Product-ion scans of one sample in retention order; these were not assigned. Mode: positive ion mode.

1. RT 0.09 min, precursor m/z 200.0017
mz,intensity
113.9615,100
100.9326,86
158.0387,80
185.0937,44
136.0666,43
126.9092,42
120.9464,42
126.9877,40
103.0491,37
114.9514,34
182.0883,33
156.0780,33
108.0416,32
134.0289,32
120.9797,31
103.0649,30
122.9411,27
100.9874,24
161.8047,21
127.0144,21
124.9328,20
105.9613,19
184.1569,18
108.1005,17
128.1062,16
194.2252,16
136.9256,15
180.0142,15

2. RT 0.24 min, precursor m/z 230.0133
mz,intensity
100.9319,100
134.8943,65
129.0584,30
131.9271,27
115.0582,25
109.0613,22
138.9512,20
109.1078,19
127.0546,18
132.9083,18
107.9292,17
142.9358,17
105.0684,16
135.8564,15
146.0893,15
137.0743,14
135.0799,13
104.9576,12
101.9301,12
114.0296,11
121.0847,11
203.0720,11
148.9581,10
131.9586,9
100.9883,9
133.8982,9
154.8918,9
120.9518,9

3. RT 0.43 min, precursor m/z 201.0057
mz,intensity
100.9352,100
114.9840,87
120.9090,55
107.9295,54
109.0561,42
117.0489,39
157.0714,39
103.0240,26
108.0555,25
121.9618,25
132.9120,21
106.0729,20
160.0714,19
102.9223,19
110.0603,16
107.9642,16
113.9627,15
124.0901,15
121.9814,14
106.1075,13
156.0717,12
120.0852,11
190.9200,11
157.1039,11
110.0811,11
103.0612,11
145.0978,11
123.0899,10

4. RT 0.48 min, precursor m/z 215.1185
mz,intensity
133.9306,100
123.0797,70
120.9465,67
100.9269,56
122.0697,48
113.0186,47
121.0731,41
143.0576,37
117.0684,37
139.0746,35
122.9408,33
138.8813,33
131.9521,33
151.0562,31
113.0520,31
112.9607,30
127.0275,28
132.0703,25
131.9274,24
133.9781,22
192.9664,22
107.9509,21
132.1358,19
121.1274,19
100.9486,19
168.1885,19

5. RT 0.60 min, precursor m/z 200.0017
mz,intensity
120.9442,100
101.1014,42
100.8910,31
102.0383,29
100.9300,27
105.0687,27
112.9736,26
175.7859,26
106.9398,21
121.0601,21
155.0581,19
140.9512,17
116.0481,16
121.0204,16
113.9576,15
112.9941,14
101.1237,14
129.0073,13
102.9559,13
194.0568,13
105.8907,13

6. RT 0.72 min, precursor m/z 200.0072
mz,intensity
110.9793,100
108.0418,63
100.9273,61
128.0607,56
113.9589,55
101.0397,50
107.0074,50
128.1064,49
151.0542,37
117.0450,36
103.0472,36
112.9668,33
101.0684,31
164.0856,26
148.0510,25
116.0410,25
186.8998,24
135.0078,23
118.9098,22
132.0777,21
181.8167,20
102.9437,20

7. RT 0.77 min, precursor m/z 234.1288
mz,intensity
134.8903,100
121.0847,40
130.9194,31
101.9878,29
102.9845,27
117.0734,25
145.0929,22
136.8924,21
134.0906,21
113.9729,21
122.9406,21
136.1021,20
112.9650,20
148.9034,18
177.0437,17
121.1130,17
175.1277,16
106.9774,16
116.9702,16
140.0390,15
137.0858,14
110.0804,13
111.9196,13
102.9290,12
189.0378,12
131.0829,12
118.9121,11
136.8457,11

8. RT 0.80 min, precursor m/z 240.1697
mz,intensity
110.0941,100
126.9382,65
159.9002,59
100.9334,58
121.0998,57
195.1456,57
108.9738,54
126.1238,49
134.8890,48
116.9886,46
140.0916,45
139.0343,41
151.0504,39
139.0585,38
123.0767,37
109.0575,36
114.9576,35
155.1133,35
128.0109,31
197.1093,29
114.9763,28
154.0694,27
126.9573,27
104.9586,27
105.0674,26
197.1646,25
118.9152,24
144.8652,23

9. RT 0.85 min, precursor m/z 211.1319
mz,intensity
129.9350,100
123.0752,96
157.0738,91
100.9545,81
137.0950,76
109.0628,59
102.9691,54
128.0546,53
143.0704,46
170.0466,40
140.0543,40
167.8591,39
106.9692,38
100.9304,35
132.0829,35
123.8846,33
126.0828,29
147.1191,26
170.0802,25
191.0286,23
105.0326,22
139.0535,22
120.9651,21
115.0517,21
107.0799,20
125.1428,20
137.1531,20
106.0451,19

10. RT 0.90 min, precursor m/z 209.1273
mz,intensity
105.0358,100
107.0761,73
128.0588,73
137.9836,71
122.0747,64
141.0451,62
135.0784,54
152.0685,49
119.0729,44
110.0659,44
146.0954,39
103.9483,37
103.0004,36
118.0534,34
121.0874,33
136.0689,31
134.0405,30
114.0198,27
152.1059,26
134.8909,25
120.9485,24
106.0324,23
103.9271,23
143.0152,23
174.9359,21
148.1136,21
192.1719,19
141.0769,19

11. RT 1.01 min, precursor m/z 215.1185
mz,intensity
100.9288,100
171.0226,51
115.0542,47
135.0849,46
123.0735,46
114.0345,45
102.9803,45
119.0786,31
117.0719,30
128.0110,30
103.0000,29
120.0455,28
105.0644,27
120.9488,26
128.0423,24
118.9246,22
112.9759,21
111.0410,20
136.0995,20
100.9691,19
119.1104,18
123.1280,16
142.8665,15
159.0527,14
148.1277,14
103.0348,14
155.8686,13
169.0730,13

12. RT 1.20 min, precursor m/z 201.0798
mz,intensity
113.9633,100
138.9164,96
102.8929,86
174.0515,81
128.0614,76
164.1410,62
118.0249,59
122.0680,55
100.9351,48
139.0412,42
106.9426,42
114.9569,40
128.0888,35
127.0263,35
144.0772,31
109.0722,26
114.0272,23
140.9176,22
140.9570,21
127.0466,20
115.0213,20
144.1144,19
140.9978,18
112.9415,18
115.1454,16
118.9902,15
141.0589,14
162.0569,14

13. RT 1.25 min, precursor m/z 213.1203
mz,intensity
169.0797,100
168.8689,93
131.9287,87
123.0716,67
124.0657,63
145.0343,46
156.0896,45
112.9609,45
149.0711,45
135.0596,37
131.9848,36
106.9494,36
117.0740,33
101.9511,31
118.9044,28
154.0586,28
141.0387,27
156.1194,26
105.0912,26
153.8881,25
122.9767,24
207.9888,23
163.1705,23
132.0096,22
108.0876,22
166.9332,22
106.9832,22
101.9777,22

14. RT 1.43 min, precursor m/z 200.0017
mz,intensity
119.0331,100
112.1098,64
100.9321,47
136.0581,32
112.1416,17
113.9642,17
110.0956,16
120.0428,16
100.9579,16
102.9473,14
108.0803,13
109.0152,12
114.9555,11
119.1011,11
146.8954,11
127.9210,10
122.0398,10
100.0162,8
112.9698,8
117.0726,8
137.0648,7
146.0865,7
153.0346,7
118.9902,7
136.8753,7
146.9261,6
174.9365,6
116.0559,6

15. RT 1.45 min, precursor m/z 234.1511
mz,intensity
134.8928,100
145.0626,48
121.0895,40
102.0404,36
158.1033,36
164.0419,35
102.9408,35
146.9689,34
100.9324,32
120.9522,28
149.0350,27
130.0610,26
135.8861,25
110.0723,24
134.9318,23
111.0479,22
114.9405,22
116.9895,21
100.0884,21
135.0644,21
102.9633,20
156.0717,18
134.0987,18
159.0966,17
158.1412,17
184.8084,16
127.8553,15
194.1964,15

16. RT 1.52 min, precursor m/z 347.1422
mz,intensity
214.0556,100
110.0718,77
131.0856,76
112.0724,61
130.0948,56
113.9974,47
177.0483,44
138.0152,41
202.0091,32
318.1647,31
188.0216,29
286.1283,27
198.0647,25
310.0939,21
172.0121,21
162.0651,18
198.0962,16
136.8927,15
163.0424,15
131.0570,14
130.1420,14
185.0343,14
214.1454,13
188.9481,13
152.0403,12
100.0952,11
255.0698,11
183.0447,10

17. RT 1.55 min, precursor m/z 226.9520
mz,intensity
110.0690,100
112.0515,68
100.9576,26
124.0914,25
102.9494,19
222.0464,15
218.9717,14
202.9410,14
160.9272,14
217.2302,14

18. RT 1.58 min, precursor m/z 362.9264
mz,intensity
164.9247,100
159.0487,39
186.9090,36
169.9825,35
177.0635,30
191.0750,30
219.0834,22
120.0057,21
166.9120,18
178.0448,16
202.0398,16
124.9280,15
104.9915,14
180.8852,14
114.0344,13
131.9999,13
104.1121,12
172.9780,12
221.9828,12
165.0591,10
170.9670,8
124.9965,8
164.8777,8
106.9976,7
168.9276,6
200.0575,6
107.0235,6
143.0141,6

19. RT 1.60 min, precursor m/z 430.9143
mz,intensity
164.9236,100
191.0746,75
186.9117,62
169.9852,58
180.8945,55
120.0039,31
158.9631,22
104.1057,22
177.0632,20
200.0370,19
202.8916,16
112.8926,13
221.0105,13
134.0199,12
150.0137,10
166.9205,9
199.9849,9
260.8328,8
159.0506,8
206.9460,8
288.8562,8
218.0796,7
204.8733,7
388.7498,7
180.0087,6
276.0155,6
100.9545,6
180.9754,5

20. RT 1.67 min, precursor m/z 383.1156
mz,intensity
140.0679,100
203.0543,74
156.0382,61
112.0480,15
204.0525,14
150.0104,12
203.1021,11
164.9303,11
138.9053,10
169.9876,10
119.0050,10
140.9041,10
180.0917,7
104.9918,7
207.1327,7
140.9848,7
136.0508,6
141.0674,6
134.0169,5
132.9799,5
154.9617,5
173.0204,5
176.0379,5
140.1636,4
112.1070,4
160.0289,4
324.1085,4
138.9541,4

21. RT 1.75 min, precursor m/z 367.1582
mz,intensity
140.0689,100
135.0023,76
173.0237,37
191.0725,33
191.0404,30
164.9292,16
134.0162,13
140.1296,11
194.0182,10
132.9857,10
119.9978,9
192.0794,7
224.0703,6
136.0000,6
164.1068,6
141.0664,6
200.1046,6
138.9216,6
154.9565,6
180.9067,5
174.0310,5
112.9590,5
186.9112,4
126.0697,4
291.9549,4
173.0954,4
173.1991,4
159.0585,4

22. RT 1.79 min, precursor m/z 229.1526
mz,intensity
118.0832,100
142.0867,68
113.0497,31
112.0508,28
127.0357,20
114.0888,20
116.0622,16
131.0488,14
114.0555,13
143.0976,11
100.0746,8
114.1239,8
116.0807,8
158.1208,6
143.1341,6
134.8876,4
131.1575,3
160.0808,3

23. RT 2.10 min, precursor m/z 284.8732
mz,intensity
164.9197,100
112.0489,44
113.9387,28
150.9413,26
102.9607,22
231.8253,17
164.0793,15
152.0835,14
153.9689,12
164.1052,12
138.9640,12
102.1235,11
120.0887,10
126.9634,10
158.1004,10
166.9940,10
103.0057,9
124.9409,9
108.9933,8
113.9744,8
110.9709,8
104.0199,8
114.9952,7
114.9573,7
165.9277,6
165.0098,6
102.9277,6
220.0317,6

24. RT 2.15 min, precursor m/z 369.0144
mz,intensity
164.9230,100
144.0953,15
112.0474,11
162.9579,11
113.9800,10
132.0735,10
120.9627,10
178.9324,9
162.0780,9
189.0676,9
249.0585,8
193.8656,8
221.0130,8
166.1261,8
188.9422,8
248.0582,8
184.9727,8
164.9965,8
205.0702,7
198.8997,7
166.9092,7
113.0174,7
120.0783,6
145.0351,6
129.9043,6
111.0862,6
265.0139,6
186.0372,5

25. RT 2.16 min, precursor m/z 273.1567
mz,intensity
158.1159,100
113.9672,90
144.1039,79
109.0647,61
102.0146,33
151.1051,33
127.0523,31
136.9265,27
106.0587,25
171.0370,24
112.0459,24
140.9577,23
175.1048,22
102.9426,22
114.9477,22
195.0862,21
103.0392,20
126.9437,19
151.0716,19
100.9669,18
109.0939,17
133.0119,17
146.1417,17
197.9995,16
118.9350,16
112.0700,15
115.9421,15
103.0612,15

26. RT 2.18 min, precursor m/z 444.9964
mz,intensity
146.0598,100
188.0709,68
164.9200,27
147.0603,25
142.9443,18
118.0663,18
199.0549,11
144.0830,9
249.0597,9
189.0801,8
115.0511,8
118.0935,8
119.0672,7
207.1051,7
159.0873,7
227.0664,6
224.8869,6
162.8985,6
202.9884,5
242.8936,5
117.9871,5
130.0694,5
188.1452,5
160.0674,5
117.0900,5
155.1185,5
266.8950,4
190.0767,4

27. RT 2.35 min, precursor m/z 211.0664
mz,intensity
131.9283,100
146.8906,88
102.0395,70
140.0537,65
132.0691,60
103.0445,49
123.0446,49
139.0847,48
183.0668,41
105.0668,38
118.9163,35
145.0766,34
146.9389,29
144.0535,28
119.0669,28
113.9145,22
134.8946,19
102.0831,19
109.0357,18
121.0677,17
120.9801,17
114.9425,17
117.0859,16
134.9766,15
140.0869,15
103.0996,14
131.9800,14
118.0710,13

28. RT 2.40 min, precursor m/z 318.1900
mz,intensity
169.0033,100
138.9717,89
129.0692,81
107.0743,81
112.9454,78
111.9666,68
126.1242,64
145.0078,62
123.0796,60
205.9538,57
160.9165,53
201.1098,52
261.1485,51
107.0340,51
128.9863,51
196.0696,50
172.8651,47
194.9523,47
109.0664,47
119.0573,47
182.1009,45
157.1000,44
134.9999,44
230.8374,42
145.0384,42
172.8939,36
136.9119,36
173.9933,36

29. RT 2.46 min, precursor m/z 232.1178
mz,intensity
134.8911,100
118.0845,60
113.9617,53
152.9035,49
105.0689,41
100.0191,35
135.0944,32
152.8578,31
144.0733,31
100.9555,28
122.9517,27
118.0030,24
133.9311,20
119.0992,19
141.0648,19
107.0762,17
159.0988,17
172.0935,15
125.0596,14
130.0439,13
145.0801,13
143.0781,13
137.0197,12
152.9321,11
159.1305,11
133.9020,10
134.0641,10
100.0514,10

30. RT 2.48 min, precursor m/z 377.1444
mz,intensity
198.0645,100
243.0811,93
172.0889,71
240.9072,40
169.0042,36
109.1015,35
130.0743,31
195.0775,31
226.0654,29
254.1050,29
191.0885,29
178.0845,26
278.2110,26
203.9913,26
123.0756,25
154.0546,23
157.0081,23
262.1693,23
243.1232,22
171.0337,22
128.8904,21
136.0855,21
215.9810,21
180.9132,21
146.0740,20
199.0619,20
119.0817,19
164.9142,19

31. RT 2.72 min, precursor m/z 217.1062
mz,intensity
115.0546,100
117.0587,60
143.0734,44
132.0788,37
116.0545,33
159.0650,26
160.0697,25
105.0679,22
119.0875,21
133.0552,20
107.0532,12
130.0634,11
131.0493,9
122.9395,8
146.0937,7
118.0787,7
117.1360,6
143.0438,6
131.9250,5
118.9148,5
116.9072,5
144.0783,5
142.0658,4
132.1554,4
105.0116,4
141.0550,4
115.1553,4
119.9663,3

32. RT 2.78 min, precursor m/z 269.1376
mz,intensity
111.0440,100
134.8952,88
123.0775,72
152.9036,59
150.1262,51
100.9292,50
180.0218,46
105.0665,43
128.0138,36
120.0890,36
151.9017,36
157.0687,34
141.0691,28
114.9391,26
138.9614,25
197.0637,25
133.0100,24
117.0694,24
134.0614,23
167.1174,22
133.8917,22
120.9475,21
136.9461,21
124.0826,20
153.0715,20
133.1132,19
134.9477,19
130.8959,18

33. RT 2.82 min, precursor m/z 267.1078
mz,intensity
108.0759,100
108.0544,96
214.0944,94
114.9361,94
155.0359,91
110.0734,88
100.9302,82
132.9200,77
134.1077,75
107.0804,75
115.9580,73
156.9322,72
118.0833,69
115.0478,69
136.0766,66
148.1024,65
117.0668,64
147.0422,58
107.0496,58
105.0699,57
250.0582,56
134.8972,52
137.0796,48
139.8945,46
212.0574,41
130.9930,39
110.9782,38
123.9818,38

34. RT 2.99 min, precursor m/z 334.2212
mz,intensity
215.1293,100
182.0960,55
107.0915,49
140.9477,48
112.1162,47
133.0447,39
107.0467,36
110.0726,29
125.0952,29
103.0524,29
187.8778,28
126.9820,27
188.0647,26
178.0840,26
101.0033,25
132.9616,24
188.1011,24
149.0737,21
164.1074,20
175.0977,20
158.0955,19
238.1099,19
133.0944,19
145.0080,19
146.9698,18
128.0576,18
234.1086,18
228.0880,18

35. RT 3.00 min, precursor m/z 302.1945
mz,intensity
131.0687,100
133.0697,95
108.0546,91
127.0897,85
118.0589,70
133.1009,62
144.0943,59
121.0706,56
285.1608,54
108.0868,50
100.9919,49
230.0911,47
106.0319,47
107.0873,46
174.0769,44
146.0930,42
171.0670,40
115.9444,39
158.9123,38
108.9943,37
124.9668,37
228.0609,35
114.9950,35
110.0810,34
149.0847,34
103.0054,33
137.8726,32
123.1071,30

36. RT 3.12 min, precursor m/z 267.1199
mz,intensity
110.9901,100
105.0718,85
116.9939,57
123.0787,42
124.9688,39
130.0679,39
105.0231,38
162.0723,37
107.0415,37
228.0520,32
112.9885,32
113.9574,31
136.0790,31
167.0601,28
148.9217,28
108.9773,27
180.0099,26
121.9613,26
142.0917,26
179.0221,25
205.1593,24
107.9056,24
112.0858,23
110.0670,23
107.0669,21
129.0717,20
118.9263,20
107.0832,20

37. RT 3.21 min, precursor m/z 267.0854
mz,intensity
123.0824,100
136.9299,96
109.0681,73
152.9032,56
153.9727,54
133.9656,54
123.9820,51
108.9617,49
136.0630,44
143.0803,44
132.0332,41
133.1135,41
104.9535,39
112.9525,37
165.9918,37
118.9218,36
192.8673,36
136.9539,36
121.0247,32
198.0212,30
112.9937,30
123.0350,30
133.0580,29
123.1275,28
119.9982,28
107.0526,27
145.0976,26
128.9440,25

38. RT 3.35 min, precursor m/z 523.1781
mz,intensity
273.0819,100
213.0618,98
185.0728,49
293.1291,46
179.0863,45
348.0889,33
195.0266,29
163.0880,25
223.9816,22
334.0919,21
120.0509,20
250.1278,18
236.0813,18
120.0746,17
273.1423,17
120.1010,17
214.0668,16
316.9109,16
121.0488,16
329.0252,16
243.0299,15
244.9432,15
213.1172,15
316.9468,15
232.9382,14
179.1344,13
273.3320,13
462.5485,13

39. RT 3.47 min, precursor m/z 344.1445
mz,intensity
136.9972,100
134.9891,98
101.0672,95
202.8901,93
116.0777,92
273.1353,85
121.0591,85
113.0769,81
123.0098,74
176.0343,62
180.1077,62
139.9847,57
189.9401,56
153.0455,56
188.9388,54
174.0512,54
202.9183,53
249.7861,48
123.0646,48
172.9437,46
181.0034,39
150.9746,39
151.0233,38
164.0428,38
126.9427,38
177.0067,34
151.9990,34
109.0224,33

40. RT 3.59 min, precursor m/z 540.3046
mz,intensity
169.1359,100
213.0862,75
185.0923,48
344.1731,41
167.0849,33
472.0241,33
345.1706,24
113.0183,20
204.9466,18
347.0390,17
287.0627,17
109.9915,16
201.1221,16
186.0980,15
132.1091,14
241.7457,14
323.9210,14
229.1027,14
292.8404,13
247.1336,13
344.2185,12
141.0938,12
438.2284,12
172.1048,11
389.1531,11
165.0924,11
138.1246,11
264.9658,11

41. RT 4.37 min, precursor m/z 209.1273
mz,intensity
140.0492,100
117.0604,76
106.0630,65
104.0636,59
165.0394,59
105.0775,55
109.0534,43
119.9991,39
138.0835,36
139.0465,35
115.0499,34
105.0984,33
121.0822,31
107.0428,31
105.0294,30
130.0527,29
128.0550,29
118.0259,28
135.0023,25
131.0326,24
131.0785,24
167.0708,23
104.9620,23
121.0239,23
117.1491,20
135.0344,19
105.1423,17
117.1230,15

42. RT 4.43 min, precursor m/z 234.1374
mz,intensity
134.8906,100
111.0792,64
120.0740,40
121.0896,40
176.1058,37
115.9653,32
148.1088,31
131.0527,31
111.1001,29
165.0321,27
108.9732,26
122.0826,26
100.9322,23
152.8977,23
133.0591,22
141.0648,21
119.0097,20
131.9812,20
111.0441,18
105.9206,18
100.9514,17
106.0603,16
135.1061,15
118.9215,15
203.0621,14
173.1174,14
176.1449,14
134.9512,13

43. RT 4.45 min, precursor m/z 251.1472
mz,intensity
113.9652,100
118.9274,83
116.9903,69
105.0689,66
134.8943,42
123.0648,41
132.0369,40
114.9425,38
148.0481,35
123.0982,34
106.0258,33
104.1052,32
100.9255,32
106.0668,32
158.9432,31
137.0912,31
106.9852,29
144.0875,28
132.9540,26
105.0969,26
151.1112,26
133.0849,25
111.0401,24
148.1038,23
135.0864,22
117.0438,22
130.0682,21
131.0949,20

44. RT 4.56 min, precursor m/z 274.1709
mz,intensity
100.9616,100
111.0397,97
101.0575,88
100.0473,88
111.8889,86
148.9001,73
160.0944,68
134.8938,65
110.0985,63
100.9291,60
137.9889,60
124.9536,58
111.0807,56
183.9908,53
170.0288,52
152.0675,48
144.9117,47
133.0596,46
126.9905,46
122.9362,44
136.9276,44
174.9431,43
226.1373,42
172.9573,42
174.0865,41
112.9964,39
122.1062,39
110.9823,38

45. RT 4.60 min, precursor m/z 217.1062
mz,intensity
113.9470,100
118.9193,93
145.0828,91
146.0917,82
120.0539,72
100.9418,58
164.0407,55
142.8971,54
115.9806,49
111.0748,42
107.0684,38
141.0690,35
151.0856,35
120.9715,34
116.0652,32
121.0996,32
144.0827,31
108.0753,31
109.9889,29
145.1751,28
173.1092,26
122.8926,25
172.8873,24
146.1481,24
122.9447,23
114.9553,22
176.0733,21
133.0712,21

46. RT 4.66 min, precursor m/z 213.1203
mz,intensity
131.9273,100
113.0324,95
118.9683,81
120.0844,51
133.9198,49
109.0601,45
108.9583,42
105.0765,37
129.0611,37
128.9299,33
120.9456,31
138.9658,31
100.9281,29
155.0721,29
171.0666,24
118.9334,21
113.0070,20
128.9538,20
110.9690,20
121.0119,19
106.0623,19
105.1127,18
158.0847,17
171.8715,15
120.9758,14
123.0831,11
209.0903,11
144.0526,11

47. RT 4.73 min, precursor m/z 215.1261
mz,intensity
132.0822,100
116.9765,87
100.9628,80
134.0738,73
100.9373,66
123.0828,42
113.0113,37
106.9428,34
100.0132,34
112.9617,34
115.0503,31
108.9668,24
109.0895,20
153.9409,19
125.0853,18
130.0585,18
101.0292,16
165.1071,15
125.8348,15
118.0088,15
129.0327,14
117.0345,14
140.8955,14
122.9311,14
153.9750,14
134.1441,13
119.8786,13
125.0542,13

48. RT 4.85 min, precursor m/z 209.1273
mz,intensity
105.0658,100
104.0585,85
132.9576,73
103.0461,68
134.8952,58
133.0606,54
124.0506,43
129.8753,41
121.0872,41
136.9357,39
103.0159,35
117.9899,33
166.0525,33
119.0801,32
132.9221,31
119.1081,30
135.0855,29
131.0817,28
118.9166,28
107.0834,25
167.0633,25
136.9770,25
174.0876,25
109.0731,23
128.9382,22
118.0112,22
116.0612,21
129.9205,20

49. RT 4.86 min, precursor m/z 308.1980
mz,intensity
196.1358,100
133.0968,27
118.8776,27
160.0287,26
167.9492,25
169.0646,25
123.0634,24
126.0148,22
202.0454,22
116.0600,20
221.1095,19
100.9333,18
232.1288,18
121.0702,16
133.0004,16
136.9156,15
141.9988,15
134.8948,14
198.1310,13
101.0927,13
249.1612,13
119.0586,12
132.0717,12
144.9114,12
106.0734,12
108.0462,11
161.0896,11
101.0051,11

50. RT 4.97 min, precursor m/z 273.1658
mz,intensity
107.0594,100
100.9645,62
118.9431,58
119.0831,56
121.1044,53
191.0578,46
102.9868,42
105.0666,42
120.9547,41
112.9468,39
123.1128,35
172.9578,33
109.0624,32
117.0009,32
141.0761,31
106.9516,31
118.0738,29
109.1072,29
114.9765,29
140.9601,28
100.9279,25
152.9034,25
170.1051,25
123.8358,25
129.0546,25
137.0975,25
112.9711,24
164.1036,22

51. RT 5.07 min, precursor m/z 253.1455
mz,intensity
106.0601,100
123.0513,90
116.9940,88
105.0680,87
123.0849,59
122.0557,57
137.0986,57
211.0816,47
131.9011,43
130.0685,41
116.0568,38
103.0601,38
117.0237,37
120.0917,34
148.9067,33
100.9835,33
161.0148,33
104.9621,32
178.8977,32
142.0747,31
152.9127,28
165.1029,27
106.0212,25
134.8970,25
121.0624,25
107.0454,24
149.0761,23
108.9626,23

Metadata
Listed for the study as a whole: rat, mouse
Acquired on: 6530 QTOF/MS
Preparation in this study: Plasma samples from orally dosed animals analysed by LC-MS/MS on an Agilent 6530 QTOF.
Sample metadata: material: plasma; time: 2 h
Dataset: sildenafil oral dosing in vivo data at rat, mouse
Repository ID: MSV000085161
